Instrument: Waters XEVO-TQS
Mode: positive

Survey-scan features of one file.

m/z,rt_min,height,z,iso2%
555.088,1.52,7.2e6,-,-
584.853,1.52,6.8e6,-,-
239.754,1.52,6.5e6,-,-
562.001,1.57,9.4e6,-,-
387.888,1.62,9.6e6,-,-
584.725,1.62,8.8e6,-,-
570.323,1.62,8.3e6,-,-
518.090,1.62,7.4e6,-,-
628.443,1.62,7.4e6,-,-
430.137,1.62,7.1e6,-,-
387.824,1.67,8.2e6,-,-
628.123,1.67,7.4e6,-,-
606.552,1.73,8.6e6,-,-
570.387,1.73,8.5e6,-,-
528.588,1.73,8.3e6,-,-
539.982,1.73,7.8e6,-,-
516.746,1.73,7.6e6,-,-
628.699,1.73,7.6e6,-,-
518.538,1.73,7.5e6,-,-
528.460,1.78,9.5e6,-,-
797.935,1.78,7.6e6,-,-
496.198,1.83,1.1e7,-,-
430.457,1.83,6.7e6,-,-
584.021,1.89,8.7e6,-,-
628.507,1.89,8.2e6,-,-
798.575,1.89,8.1e6,-,-
487.941,1.94,6.9e6,-,-
430.073,1.94,6.6e6,-,-
540.814,1.99,7.0e6,-,-
665.632,1.99,7.0e6,-,-
564.114,1.99,6.9e6,-,-
797.807,1.99,6.8e6,-,-
496.134,1.99,6.8e6,-,-
583.957,2.04,9.6e6,-,-
564.178,2.04,6.9e6,-,-
584.597,2.10,9.2e6,-,-
562.513,2.10,8.2e6,-,-
511.305,2.10,6.8e6,-,-
518.282,2.15,1.1e7,-,-
711.270,2.15,7.2e6,-,-
474.562,2.15,6.5e6,-,-
539.918,2.20,7.2e6,-,-
570.451,2.20,6.3e6,-,-
606.360,2.25,1.1e7,-,-
562.578,2.25,9.8e6,-,-
628.635,2.25,7.1e6,-,-
518.154,2.31,9.1e6,-,-
584.789,2.31,7.8e6,-,-
555.152,2.31,6.6e6,-,-
666.720,2.31,6.5e6,-,-
798.255,2.36,1.2e7,-,-
460.287,2.36,8.1e6,-,-
528.588,2.36,7.0e6,-,-
606.552,2.36,6.9e6,-,-
430.265,2.41,7.0e6,-,-
577.620,2.41,6.9e6,-,-
622.682,2.41,6.7e6,-,-
518.602,2.41,6.0e6,-,-
460.159,2.47,8.7e6,-,-
666.656,2.47,8.0e6,-,-
474.498,2.47,7.6e6,-,-
606.488,2.47,7.4e6,-,-
628.251,2.47,7.1e6,-,-
528.396,2.52,7.5e6,-,-
517.962,2.52,7.4e6,-,-
359.594,2.57,7.9e6,-,-
605.976,2.57,7.1e6,-,-
711.206,2.62,7.2e6,-,-
539.854,2.73,9.1e6,-,-
388.592,2.73,6.4e6,-,-
540.622,2.73,6.1e6,-,-
753.706,2.78,7.2e6,-,-
754.538,2.78,6.4e6,-,-
562.065,2.83,6.7e6,-,-
496.454,2.83,6.7e6,-,-
540.558,2.89,7.1e6,-,-
496.070,2.89,6.8e6,-,-
628.443,2.89,6.7e6,-,-
518.474,2.89,6.1e6,-,-
583.957,2.94,7.6e6,-,-
711.270,2.94,6.9e6,-,-
540.942,2.94,6.9e6,-,-
562.513,2.94,6.9e6,-,-
446.525,2.94,6.7e6,-,-
583.893,2.94,6.3e6,-,-
487.877,3.10,8.5e6,-,-
562.001,3.10,6.1e6,-,-
140.073,3.15,1.6e7,-,-
140.137,3.15,1.5e7,-,-
140.201,3.15,1.3e7,-,-
180.855,3.15,1.1e7,-,-
562.449,3.15,9.3e6,-,-
181.111,3.20,1.3e7,-,-
139.625,3.20,1.0e7,-,-
798.703,3.20,6.9e6,-,-
584.853,3.20,6.7e6,-,-
181.047,3.31,1.4e7,-,-
180.983,3.31,1.3e7,-,-
180.727,3.31,1.2e7,-,-
180.919,3.31,1.1e7,-,-
496.198,3.31,7.2e6,-,-
539.918,3.31,6.6e6,-,-
139.945,3.36,1.6e7,-,-
139.689,3.36,1.2e7,-,-
606.168,3.36,7.8e6,-,-
359.594,3.36,7.6e6,-,-
388.528,3.36,7.1e6,-,-
496.390,3.36,7.1e6,-,-
139.817,3.41,1.5e7,-,-
139.881,3.41,1.5e7,-,-
180.663,3.41,1.1e7,-,-
139.561,3.41,8.6e6,-,-
140.329,3.41,7.5e6,-,-
578.772,3.41,6.1e6,-,-
181.175,3.47,1.2e7,-,-
181.239,3.47,1.2e7,-,-
518.410,3.47,7.3e6,-,-
474.498,3.47,6.9e6,-,-
446.525,3.47,6.2e6,-,-
140.009,3.52,1.7e7,-,-
180.791,3.52,1.3e7,-,-
528.396,3.52,7.0e6,-,-
496.262,3.52,6.9e6,-,-
798.639,3.52,6.6e6,-,-
181.303,3.57,8.9e6,-,-
402.611,3.57,6.5e6,-,-
628.571,3.57,6.3e6,-,-
666.720,3.57,6.2e6,-,-
140.265,3.63,1.2e7,-,-
628.379,3.63,8.8e6,-,-
180.599,3.63,7.5e6,-,-
665.632,3.68,8.1e6,-,-
628.123,3.68,7.7e6,-,-
460.159,3.68,7.1e6,-,-
584.021,3.68,6.7e6,-,-
606.296,3.84,7.7e6,-,-
139.753,3.89,1.4e7,-,-
518.474,3.89,7.1e6,-,-
540.494,3.94,9.0e6,-,-
474.370,3.94,7.8e6,-,-
584.789,4.05,7.3e6,-,-
539.854,4.05,6.7e6,-,-
608.024,4.10,6.2e6,-,-
518.538,4.15,7.0e6,-,-
474.114,4.15,7.0e6,-,-
711.206,4.15,6.9e6,-,-
711.398,4.15,6.7e6,-,-
622.875,4.15,6.5e6,-,-
579.284,4.15,6.1e6,-,-
608.152,4.21,6.9e6,-,-
628.443,4.26,7.4e6,-,-
583.957,4.26,6.9e6,-,-
430.201,4.26,6.4e6,-,-
623.259,4.31,6.2e6,-,-
578.836,4.31,6.2e6,-,-
430.265,4.31,6.0e6,-,-
540.558,4.36,9.1e6,-,-
430.329,4.36,6.2e6,-,-
608.280,4.42,6.3e6,-,-
752.362,4.47,8.3e6,-,-
608.216,4.47,7.3e6,-,-
518.026,4.47,6.6e6,-,-
540.110,4.52,6.5e6,-,-
578.772,4.57,7.3e6,-,-
798.703,4.57,6.5e6,-,-
518.090,4.68,6.7e6,-,-
539.982,4.73,8.5e6,-,-
473.922,4.73,7.3e6,-,-
711.334,4.73,6.8e6,-,-
474.178,4.79,7.8e6,-,-
622.746,4.79,7.4e6,-,-
563.986,4.79,7.2e6,-,-
564.178,4.79,7.1e6,-,-
326.369,4.79,6.8e6,-,-
622.810,4.79,6.7e6,-,-
579.156,4.79,6.2e6,-,-
490.629,4.84,8.3e6,-,-
606.424,4.84,7.6e6,-,-
518.474,4.84,7.0e6,-,-
562.449,4.89,8.7e6,-,-
628.379,4.89,8.0e6,-,-
540.622,4.89,6.4e6,-,-
496.454,4.89,6.0e6,-,-
628.251,4.94,8.6e6,-,-
709.477,4.94,6.8e6,-,-
564.242,4.94,6.5e6,-,-
606.232,5.00,7.4e6,-,-
622.938,5.00,6.8e6,-,-
489.605,5.00,6.6e6,-,-
606.168,5.00,6.6e6,-,-
607.960,5.05,6.3e6,-,-
798.703,5.05,6.3e6,-,-
711.206,5.10,8.3e6,-,-
534.733,5.10,6.5e6,-,-
584.405,5.15,8.3e6,-,-
540.046,5.15,8.0e6,-,-
474.050,5.15,7.9e6,-,-
474.114,5.15,7.4e6,-,-
606.360,5.15,6.7e6,-,-
496.326,5.15,6.4e6,-,-
562.513,5.21,7.8e6,-,-
562.578,5.21,6.6e6,-,-
608.344,5.21,6.5e6,-,-
474.498,5.26,6.7e6,-,-
564.114,5.26,6.7e6,-,-
387.888,5.26,6.6e6,-,-
579.220,5.31,7.4e6,-,-
516.298,5.31,6.1e6,-,-
584.725,5.31,6.1e6,-,-
446.525,5.37,8.0e6,-,-
623.002,5.37,6.4e6,-,-
326.498,5.42,7.2e6,-,-
584.021,5.52,6.3e6,-,-
607.832,5.52,6.3e6,-,-
516.106,5.52,6.1e6,-,-
754.666,5.58,7.5e6,-,-
326.433,5.58,7.3e6,-,-
754.602,5.63,7.9e6,-,-
474.434,5.68,7.9e6,-,-
564.306,5.68,6.7e6,-,-
608.152,5.68,6.5e6,-,-
584.597,5.73,7.9e6,-,-
628.315,5.73,7.6e6,-,-
622.810,5.73,6.6e6,-,-
496.262,5.79,8.1e6,-,-
518.026,5.79,7.6e6,-,-
540.622,5.79,6.1e6,-,-
518.410,5.84,7.7e6,-,-
388.336,5.84,7.7e6,-,-
534.733,5.84,6.5e6,-,-
608.024,5.84,6.4e6,-,-
711.270,5.89,9.1e6,-,-
388.464,5.89,6.9e6,-,-
239.818,5.89,6.6e6,-,-
579.028,5.89,6.5e6,-,-
798.767,5.89,6.4e6,-,-
358.057,5.89,6.3e6,-,-
622.746,5.95,7.6e6,-,-
515.914,5.95,7.4e6,-,-
487.813,5.95,7.0e6,-,-
326.241,5.95,6.3e6,-,-
797.743,6.00,7.6e6,-,-
473.986,6.00,6.9e6,-,-
608.280,6.00,6.6e6,-,-
628.443,6.00,6.4e6,-,-
562.386,6.05,8.5e6,-,-
584.085,6.05,7.0e6,-,-
577.620,6.10,8.7e6,-,-
140.329,6.10,6.6e6,-,-
606.488,6.16,8.6e6,-,-
752.362,6.16,7.3e6,-,-
621.594,6.16,7.2e6,-,-
534.669,6.21,8.0e6,-,-
623.067,6.21,7.2e6,-,-
754.666,6.21,6.7e6,-,-
798.703,6.21,6.2e6,-,-
753.770,6.26,1.0e7,-,-
562.129,6.26,8.2e6,-,-
623.002,6.26,8.0e6,-,-
606.296,6.26,7.9e6,-,-
539.982,6.26,6.8e6,-,-
358.249,6.26,6.3e6,-,-
564.242,6.26,6.2e6,-,-
578.964,6.31,6.9e6,-,-
584.469,6.37,8.8e6,-,-
540.558,6.37,7.0e6,-,-
608.152,6.42,6.8e6,-,-
518.538,6.42,6.7e6,-,-
666.784,6.47,6.7e6,-,-
474.370,6.47,6.2e6,-,-
628.059,6.47,6.1e6,-,-
518.154,6.53,8.4e6,-,-
584.021,6.53,6.8e6,-,-
446.589,6.53,6.3e6,-,-
474.434,6.53,6.0e6,-,-
753.706,6.58,8.3e6,-,-
139.625,6.58,8.2e6,-,-
387.952,6.58,7.0e6,-,-
496.518,6.58,6.1e6,-,-
753.834,6.63,1.1e7,-,-
533.645,6.63,1.0e7,-,-
520.267,6.63,6.2e6,-,-
578.708,6.68,9.1e6,-,-
578.964,6.68,6.0e6,-,-
622.938,6.74,6.5e6,-,-
584.597,6.74,6.4e6,-,-
326.177,6.74,6.1e6,-,-
584.149,6.79,7.0e6,-,-
401.715,6.79,6.8e6,-,-
534.733,6.79,6.7e6,-,-
628.507,6.79,6.5e6,-,-
540.110,6.84,8.3e6,-,-
474.242,6.84,7.6e6,-,-
474.306,6.84,7.4e6,-,-
584.085,6.84,7.2e6,-,-
622.810,6.84,6.9e6,-,-
579.220,6.84,6.8e6,-,-
539.918,6.84,6.6e6,-,-
474.498,6.84,6.2e6,-,-
563.922,6.89,7.3e6,-,-
578.836,6.89,6.9e6,-,-
358.185,6.89,6.9e6,-,-
564.114,6.89,6.8e6,-,-
240.522,6.89,6.5e6,-,-
584.533,6.95,9.1e6,-,-
562.065,6.95,7.3e6,-,-
496.326,6.95,7.0e6,-,-
797.679,6.95,6.4e6,-,-
562.449,7.00,8.2e6,-,-
518.474,7.00,6.4e6,-,-
539.982,7.00,6.2e6,-,-
608.216,7.00,6.2e6,-,-
628.123,7.00,6.0e6,-,-
628.443,7.05,7.8e6,-,-
540.558,7.05,7.4e6,-,-
520.075,7.05,6.5e6,-,-
797.807,7.11,8.9e6,-,-
797.871,7.11,8.5e6,-,-
518.282,7.16,1.0e7,-,-
798.191,7.16,9.9e6,-,-
621.594,7.16,6.4e6,-,-
563.858,7.16,6.0e6,-,-
118.113,7.21,2.0e7,-,-
118.241,7.21,2.0e7,-,-
117.985,7.21,1.9e7,-,-
117.921,7.21,1.9e7,-,-
666.656,7.21,1.1e7,-,-
535.117,7.21,6.9e6,-,-
578.900,7.21,6.8e6,-,-
118.433,7.21,6.7e6,-,-
534.797,7.21,6.0e6,-,-
798.255,7.26,1.0e7,-,-
666.848,7.26,7.1e6,-,-
622.875,7.26,7.1e6,-,-
608.344,7.26,6.8e6,-,-
564.178,7.26,6.3e6,-,-
752.362,7.32,7.3e6,-,-
533.581,7.32,6.3e6,-,-
623.387,7.32,6.2e6,-,-
607.832,7.32,6.2e6,-,-
606.168,7.37,6.6e6,-,-
446.525,7.42,8.0e6,-,-
628.379,7.42,7.5e6,-,-
608.088,7.42,6.8e6,-,-
798.063,7.47,1.1e7,-,-
608.280,7.47,7.2e6,-,-
652.190,7.47,6.8e6,-,-
579.028,7.47,6.7e6,-,-
564.050,7.47,6.6e6,-,-
583.893,7.47,6.2e6,-,-
623.131,7.53,7.2e6,-,-
607.896,7.53,7.0e6,-,-
711.014,7.53,6.7e6,-,-
754.538,7.58,8.8e6,-,-
562.065,7.58,7.4e6,-,-
496.262,7.58,7.1e6,-,-
606.616,7.58,6.6e6,-,-
606.104,7.58,6.4e6,-,-
584.021,7.58,6.4e6,-,-
608.024,7.58,6.2e6,-,-
388.272,7.63,6.5e6,-,-
606.296,7.69,7.7e6,-,-
666.976,7.74,6.7e6,-,-
489.605,7.74,6.3e6,-,-
496.198,7.74,6.1e6,-,-
651.998,7.74,6.0e6,-,-
666.720,7.79,8.2e6,-,-
518.218,7.79,6.8e6,-,-
753.642,7.79,6.4e6,-,-
667.424,7.79,6.2e6,-,-
118.177,7.84,1.8e7,-,-
118.305,7.84,1.7e7,-,-
518.410,7.84,7.5e6,-,-
652.254,7.84,6.9e6,-,-
798.703,7.84,6.6e6,-,-
358.121,7.84,6.1e6,-,-
540.110,7.90,8.4e6,-,-
652.126,7.90,6.8e6,-,-
608.024,7.90,6.6e6,-,-
650.398,7.90,6.6e6,-,-
579.348,7.90,6.1e6,-,-
540.430,7.95,8.6e6,-,-
623.194,7.95,7.4e6,-,-
628.123,7.95,7.3e6,-,-
579.156,7.95,7.0e6,-,-
628.571,7.95,6.3e6,-,-
563.858,7.95,6.0e6,-,-
621.594,7.95,6.0e6,-,-
564.370,8.00,8.0e6,-,-
562.578,8.00,7.7e6,-,-
118.049,8.05,1.6e7,-,-
117.857,8.05,1.6e7,-,-
118.369,8.05,1.3e7,-,-
117.793,8.05,1.3e7,-,-
117.729,8.05,1.2e7,-,-
622.682,8.05,9.1e6,-,-
608.216,8.05,7.1e6,-,-
667.168,8.05,6.7e6,-,-
608.280,8.05,6.2e6,-,-
445.693,8.11,8.5e6,-,-
